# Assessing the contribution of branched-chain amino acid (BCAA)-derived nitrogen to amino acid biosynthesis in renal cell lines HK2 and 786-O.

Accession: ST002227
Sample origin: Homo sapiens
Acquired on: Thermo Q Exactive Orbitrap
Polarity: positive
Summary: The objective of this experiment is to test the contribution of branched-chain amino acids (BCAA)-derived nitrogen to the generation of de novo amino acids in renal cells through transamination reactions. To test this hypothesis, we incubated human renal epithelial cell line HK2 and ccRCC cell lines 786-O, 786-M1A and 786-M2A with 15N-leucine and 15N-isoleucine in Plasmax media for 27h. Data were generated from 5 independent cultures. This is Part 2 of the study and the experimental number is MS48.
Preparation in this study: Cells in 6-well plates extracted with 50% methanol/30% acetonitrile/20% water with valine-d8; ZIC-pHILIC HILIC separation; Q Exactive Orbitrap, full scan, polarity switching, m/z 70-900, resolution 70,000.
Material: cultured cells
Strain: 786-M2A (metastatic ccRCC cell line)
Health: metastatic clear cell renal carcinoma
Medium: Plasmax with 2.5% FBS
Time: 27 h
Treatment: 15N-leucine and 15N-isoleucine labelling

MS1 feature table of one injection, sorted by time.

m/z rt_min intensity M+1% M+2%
242.157 10.33 1.3e5 - -
187.999 10.33 1.3e5 - -
155.117 10.33 1.2e5 - -
257.149 10.33 1.2e5 - -
155.106 10.33 1.2e5 - -
413.265 10.33 1.1e5 - -
189.179 10.33 1.0e5 - -
117.066 10.33 1.0e5 - -
170.128 10.33 9.9e4 - -
215.125 10.33 9.8e4 - -
385.316 10.33 9.0e4 - -
220.169 10.33 8.9e4 - -
233.914 10.35 1.2e6 21 93
105.074 10.35 7.4e5 6 -
118.086 10.35 5.9e5 - -
177.054 10.35 2.4e5 - -
289.256 10.35 1.8e5 - -
244.117 10.35 1.8e5 - -
105.953 10.35 1.7e5 - -
300.201 10.35 1.4e5 - -
277.198 10.35 1.3e5 - -
283.164 10.35 1.2e5 - -
335.157 10.35 1.2e5 - -
262.143 10.35 1.2e5 - -
237.169 10.35 1.1e5 - -
306.253 10.35 1.1e5 - -
254.994 10.35 1.1e5 - -
193.133 10.35 1.0e5 - -
538.162 10.35 1.0e5 - -
178.107 10.35 1.0e5 - -
186.112 10.35 1.0e5 - -
383.216 10.35 1.0e5 - -
160.096 10.35 8.8e4 - -
261.120 10.37 4.8e5 - -
103.955 10.37 3.7e5 - -
212.104 10.37 3.2e5 - -
365.104 10.37 2.8e5 - -
128.070 10.37 2.6e5 - -
237.911 10.37 2.5e5 - -
576.192 10.37 2.4e5 - -
172.096 10.37 2.3e5 - -
190.118 10.37 1.7e5 - -
198.185 10.37 1.7e5 - -
430.070 10.37 1.4e5 - -
247.166 10.37 1.3e5 - -
147.162 10.37 1.2e5 - -
156.056 10.37 1.1e5 - -
104.067 10.37 9.9e4 - -
170.096 10.37 8.9e4 - -
462.145 10.37 8.8e4 - -
445.164 10.39 9.7e5 - -
98.984 10.39 6.6e5 - -
491.179 10.39 5.0e5 - -
374.036 10.39 3.9e5 - -
275.103 10.39 3.9e5 - -
194.048 10.39 1.8e5 - -
364.701 10.39 1.5e5 63 -
221.078 10.39 1.4e5 - -
223.096 10.39 1.3e5 - -
173.092 10.39 1.3e5 - -
155.046 10.39 1.3e5 - -
221.138 10.39 1.2e5 - -
252.047 10.39 1.2e5 - -
344.227 10.39 1.0e5 - -
245.185 10.39 9.1e4 - -
220.081 10.41 5.2e5 - -
76.039 10.41 4.1e5 - -
367.164 10.41 3.0e5 - -
298.096 10.41 1.9e5 - -
400.243 10.41 1.8e5 - -
306.180 10.41 1.7e5 - -
261.144 10.41 1.6e5 - -
496.420 10.41 1.3e5 - -
667.130 10.41 1.2e5 - -
559.157 10.41 1.2e5 - -
392.287 10.41 1.1e5 - -
315.157 10.43 9.4e5 12 -
301.142 10.43 3.6e5 20 -
329.173 10.43 2.4e5 - -
681.118 10.43 2.3e5 64 -
349.066 10.43 2.1e5 - -
258.153 10.43 1.9e5 - -
423.182 10.43 1.6e5 - -
452.394 10.43 1.5e5 - -
159.065 10.43 1.4e5 - -
348.069 10.45 9.4e5 - -
101.059 10.45 8.8e5 - -
88.075 10.45 6.3e5 - -
191.110 10.45 4.3e5 - -
659.137 10.45 4.3e5 56 -
345.126 10.45 3.0e5 - -
537.164 10.45 2.4e5 - -
369.004 10.45 2.3e5 - -
122.081 10.45 2.2e5 - -
251.175 10.45 1.9e5 - -
275.257 10.45 1.7e5 - -
212.178 10.45 1.5e5 - -
242.063 10.45 1.5e5 - -
323.144 10.45 1.4e5 - -
100.075 10.47 6.7e5 - -
366.143 10.47 4.5e5 - -
291.064 10.47 4.1e5 - -
270.147 10.47 3.9e5 - -
304.161 10.47 2.7e5 - -
377.202 10.47 2.5e5 - -
212.080 10.47 2.3e5 - -
77.271 10.47 1.9e5 - -
212.010 10.47 1.2e5 - -
219.097 10.47 1.0e5 - -
76.021 10.49 6.7e5 - -
212.105 10.49 5.6e5 - -
306.074 10.49 5.5e5 - -
84.041 10.49 3.5e5 - -
152.128 10.49 2.3e5 - -
637.155 10.51 1.2e6 - -
638.154 10.51 8.2e5 38 -
77.021 10.51 6.8e5 - -
162.021 10.51 6.3e5 - -
76.019 10.51 4.8e5 - -
164.136 10.51 2.4e5 - -
85.039 10.51 1.3e5 - -
149.074 10.54 4.8e5 - -
234.055 10.54 4.0e5 - -
501.167 10.54 3.4e5 - -
389.176 10.54 1.8e5 - -
100.021 10.54 1.4e5 - -
308.146 10.56 8.9e5 - -
130.044 10.56 8.2e5 - -
308.029 10.56 6.5e5 - -
97.991 10.56 6.3e5 - -
245.058 10.56 6.0e5 - -
130.064 10.56 5.4e5 - -
130.033 10.56 4.8e5 - -
130.009 10.56 3.3e5 - -
290.079 10.56 3.3e5 - -
353.051 10.56 2.7e5 - -
230.186 10.56 1.8e5 - -
91.988 10.56 1.2e5 - -
130.054 10.58 9.8e5 - -
148.009 10.58 7.8e5 - -
352.054 10.58 7.3e5 - -
190.070 10.58 6.2e5 - -
130.042 10.58 3.3e5 - -
131.055 10.58 2.5e5 - -
332.067 10.60 7.9e5 - -
88.075 10.60 7.1e5 - -
189.087 10.60 7.0e5 - -
85.028 10.60 6.1e5 - -
347.043 10.60 5.4e5 - -
193.021 10.60 3.8e5 - -
98.984 10.62 6.9e5 - -
252.107 10.62 5.9e5 - -
99.055 10.62 3.6e5 - -
80.049 10.62 3.4e5 - -
75.030 10.62 1.0e5 - -
172.060 10.64 7.1e5 - -
227.033 10.64 6.4e5 - -
386.191 10.64 4.6e5 - -
686.096 10.66 1.0e6 36 -
149.051 10.66 9.7e5 - -
148.072 10.66 8.5e5 - -
130.044 10.66 7.8e5 - -
226.037 10.66 1.8e5 - -
190.083 10.66 1.8e5 - -
348.043 10.66 1.3e5 - -
192.024 10.68 9.2e5 - -
98.984 10.68 8.3e5 - -
148.082 10.68 7.9e5 - -
212.084 10.68 7.3e5 - -
148.009 10.68 7.0e5 - -
268.060 10.68 3.6e5 - -
86.044 10.68 3.5e5 - -
384.548 10.68 2.8e5 - -
131.031 10.68 1.6e5 - -
476.057 10.68 1.4e5 - -
149.006 10.68 1.4e5 - -
148.083 10.70 4.7e5 - -
212.063 10.70 4.2e5 - -
523.146 10.70 3.9e5 - -
136.062 10.73 1.2e6 - -
428.036 10.73 6.1e5 - -
212.127 10.73 4.5e5 - -
360.144 10.73 3.6e5 - -
125.071 10.73 3.1e5 - -
524.057 10.73 2.9e5 - -
171.039 10.73 2.3e5 - -
213.094 10.75 7.0e5 - -
170.042 10.75 6.4e5 - -
142.159 10.75 3.8e5 - -
173.020 10.75 2.8e5 - -
334.064 10.75 2.7e5 - -
453.100 10.75 2.7e5 - -
545.127 10.75 1.3e5 - -
319.039 10.75 8.9e4 - -
320.036 10.77 4.1e5 - -
195.002 10.77 3.6e5 - -
431.118 10.77 2.9e5 - -
242.059 10.77 2.1e5 - -
254.018 10.79 4.0e5 - -
137.058 10.79 3.2e5 - -
